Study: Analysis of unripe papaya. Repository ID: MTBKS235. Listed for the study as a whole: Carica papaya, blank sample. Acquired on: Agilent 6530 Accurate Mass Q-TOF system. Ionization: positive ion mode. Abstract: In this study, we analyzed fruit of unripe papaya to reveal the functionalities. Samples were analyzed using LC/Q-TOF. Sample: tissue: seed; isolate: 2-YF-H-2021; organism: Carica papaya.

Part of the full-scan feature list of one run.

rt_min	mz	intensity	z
12.63	182.976	1.6e3	-
12.73	128.024	1.4e3	-
12.74	129.020	1.4e3	-
12.74	152.036	1.4e3	-
12.77	182.978	1.8e3	-
12.80	367.146	1.4e3	-
12.81	223.986	1.4e3	-
12.82	140.952	1.2e3	-
12.83	175.973	1.2e3	-
12.86	182.976	1.5e3	-
12.86	140.955	1.4e3	-
12.90	153.950	1.2e3	-
12.90	182.976	2.0e3	-
12.90	367.151	1.2e3	-
12.91	149.044	1.4e3	-
12.94	130.964	1.6e3	-
12.94	158.000	1.5e3	-
12.94	182.972	1.4e3	-
13.02	128.025	1.2e3	-
13.02	182.977	1.6e3	-
13.03	140.953	1.4e3	-
13.07	143.000	2.6e3	-
13.10	185.061	1.2e3	-
13.11	149.044	1.3e3	-
13.12	128.950	1.3e3	-
13.13	153.948	1.3e3	-
13.14	128.023	1.5e3	-
13.14	223.986	1.4e3	-
13.16	129.021	1.5e3	-
13.19	114.090	3.5e3	-
13.19	149.042	1.3e3	-
13.19	158.001	1.8e3	-
13.21	223.991	1.3e3	-
13.23	149.044	1.3e3	-
13.24	182.975	1.4e3	-
13.27	128.952	1.2e3	-
13.29	122.963	2.1e3	-
13.29	223.987	1.6e3	-
13.33	182.979	1.4e3	-
13.35	149.950	2.2e3	-
